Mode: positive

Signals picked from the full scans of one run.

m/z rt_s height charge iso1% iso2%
656.017 246 6.0e3 - - -
551.171 246 5.6e3 - - -
556.854 246 4.4e3 - - -
665.611 247 7.6e3 - - -
550.345 247 5.6e3 - - -
665.411 247 5.3e3 - - -
566.017 247 5.0e3 - - -
664.820 247 5.0e3 - - -
557.028 247 4.9e3 - - -
557.516 247 4.5e3 3 124 -
564.362 247 4.4e3 - - -
565.015 247 7.2e3 3 55 -
565.190 247 7.2e3 - - -
674.414 247 6.6e3 1 63 -
674.615 247 6.2e3 - - -
673.426 247 6.0e3 - - -
565.851 247 5.9e3 - - -
558.508 247 5.4e3 - - -
571.698 247 5.1e3 - - -
673.625 247 5.1e3 - - -
558.680 247 4.5e3 - - -
674.215 247 4.3e3 - - -
572.355 247 8.1e3 3 73 -
683.222 247 6.8e3 - - -
682.228 247 5.6e3 - - -
683.424 247 4.9e3 - - -
682.427 247 4.4e3 - - -
579.692 248 8.7e3 2 38 -
296.116 248 8.3e3 - - -
580.521 248 7.0e3 - - -
579.039 248 6.5e3 - - -
788.614 248 6.3e3 - - -
691.234 248 5.7e3 - - -
692.227 248 5.7e3 - - -
571.531 248 5.5e3 - - -
691.031 248 5.3e3 - - -
572.189 248 5.2e3 3 124 -
578.871 248 5.1e3 3 71 -
587.032 248 8.7e3 - - -
587.201 248 8.2e3 - - -
587.859 248 6.2e3 3 74 -
586.207 248 5.9e3 3 83 -
692.028 248 5.9e3 - - -
579.859 248 5.5e3 3 60 -
588.026 248 5.4e3 - - -
699.841 248 5.0e3 - - -
701.029 248 4.5e3 - - -
587.367 248 4.4e3 - - -
594.371 248 9.3e3 3 68 -
299.109 248 7.3e3 - - -
595.197 248 6.6e3 2 38 -
593.715 248 5.6e3 - - -
833.467 248 4.9e3 2 78 -
709.638 248 4.6e3 - - -
709.839 248 4.5e3 - - -
601.875 248 7.7e3 - - -
593.549 248 6.1e3 - - -
594.208 248 5.8e3 - - -
602.040 248 5.2e3 3 78 -
708.649 248 5.1e3 - - -
595.028 248 4.8e3 3 116 -
717.651 248 4.4e3 - - -
601.707 249 9.7e3 - - -
609.047 249 8.2e3 3 67 -
608.218 249 8.0e3 - - -
609.875 249 6.6e3 - - -
601.053 249 6.3e3 - - -
602.531 249 5.8e3 1 54 -
608.389 249 5.4e3 - - -
600.882 249 5.3e3 3 75 -
717.448 249 4.4e3 - - -
616.379 249 7.7e3 3 77 -
617.213 249 6.3e3 - - -
608.874 249 5.3e3 3 160 -
615.720 249 5.0e3 2 111 -
617.377 249 4.8e3 - - -
623.889 249 7.6e3 - - -
624.716 249 4.9e3 - - -
736.057 249 4.9e3 - - -
736.254 249 4.8e3 - - -
623.720 250 6.8e3 2 41 -
624.545 250 4.9e3 - - -
771.071 250 4.7e3 3 124 -
623.062 250 4.4e3 2 78 -
272.933 250 7.4e3 - - -
375.234 250 6.0e3 - - -
638.395 250 5.5e3 3 63 -
637.576 250 4.3e3 - - -
213.146 252 5.6e3 - - -
471.184 253 2.2e4 1 17 -
357.138 253 5.0e3 - - -
177.954 253 4.9e3 - - -
261.110 254 6.0e3 - - -
272.936 254 8.2e3 - - -
472.133 256 4.5e3 - - -
836.463 257 7.4e3 - - -
836.667 257 5.4e3 - - -
470.134 257 5.3e3 - - -
697.224 257 4.4e3 - - -
836.267 257 5.2e3 - - -
202.216 257 1.6e4 1 14 -
290.075 258 1.1e4 - - -
398.341 258 7.6e3 1 26 -
292.073 258 4.9e3 - - -
236.999 259 5.4e3 - - -
199.182 261 3.0e4 1 10 -
255.942 261 1.2e4 - - -
262.239 261 1.1e4 - - -
412.321 263 4.4e3 - - -
177.950 263 4.7e3 - - -
226.215 263 4.4e3 - - -
115.962 264 4.8e3 - - -
216.098 265 5.6e3 - - -
236.999 265 5.2e3 - - -
255.945 266 1.3e4 - - -
272.936 266 8.1e3 - - -
210.185 266 4.4e3 - - -
272.933 266 8.4e3 - - -
126.994 267 4.8e3 - - -
901.707 269 1.1e4 2 61 -
901.829 269 1.3e4 - - -
902.081 269 8.0e3 - - -
901.450 269 6.7e3 2 153 -
316.054 271 1.5e4 - - -
188.919 271 1.2e4 - - -
231.907 271 8.7e3 - - -
280.094 271 5.2e3 - - -
273.955 271 4.7e3 - - -
90.526 271 5.4e3 - - -
927.218 272 6.9e3 - - -
927.473 272 6.1e3 - - -
927.094 272 5.3e3 - - -
927.346 272 6.2e3 - - -
272.936 272 9.0e3 - - -
181.121 272 4.7e3 - - -
236.999 273 5.5e3 - - -
557.218 274 1.0e4 1 35 -
272.933 274 8.9e3 - - -
605.549 276 4.6e3 - - -
287.173 276 8.2e3 - - -
272.933 277 8.3e3 - - -
338.179 277 5.6e3 - - -
316.247 277 9.6e3 - - -
367.136 278 7.3e3 - - -
237.002 278 5.3e3 - - -
177.953 278 4.9e3 - - -
255.945 279 1.3e4 - - -
250.177 279 8.0e3 1 15 -
279.092 280 1.1e4 1 20 -
301.074 280 4.9e3 - - -
115.961 280 4.8e3 - - -
271.188 282 1.0e4 - - -
82.014 283 6.6e3 - - -
226.200 283 6.5e3 - - -
247.176 283 4.5e3 - - -
130.967 284 3.0e4 - - -
292.153 284 2.1e4 1 15 -
418.263 285 5.0e3 - - -
158.027 285 2.9e4 - - -
165.046 285 7.5e3 - - -
236.999 285 5.9e3 - - -
255.945 286 1.3e4 - - -
231.907 286 6.7e3 - - -
359.290 287 4.7e3 - - -
260.169 287 1.8e4 - - -
333.109 288 6.4e3 - - -
272.936 289 9.4e3 - - -
279.096 290 8.1e3 - - -
353.155 290 6.1e3 - - -
884.171 290 5.5e3 - - -
884.000 290 4.6e3 - - -
126.991 291 5.6e3 - - -
309.131 291 1.2e4 1 16 -
365.276 292 4.9e3 - - -
279.092 292 7.9e3 - - -
475.244 292 7.4e3 1 27 -
282.907 292 4.3e3 - - -
231.907 294 7.2e3 - - -
208.943 294 6.7e3 - - -
350.139 294 4.5e3 - - -
299.183 294 3.0e4 1 15 -
288.291 294 7.9e3 - - -
414.298 294 7.9e3 - - -
342.262 294 4.7e3 - - -
255.945 295 1.4e4 - - -
147.035 295 4.8e3 - - -
184.002 295 1.4e4 - - -
288.287 296 9.5e3 - - -
156.041 296 9.8e3 - - -
256.954 296 4.4e3 - - -
272.936 297 9.4e3 - - -
344.217 298 4.5e3 1 35 -
288.291 299 1.4e4 1 17 -
158.961 299 1.1e4 - - -
385.309 299 6.0e3 - - -
526.247 300 1.3e4 1 33 -
480.280 300 1.3e4 2 72 -
279.092 300 1.3e4 - - -
810.591 300 7.6e3 1 39 -
572.223 300 6.8e3 - - -
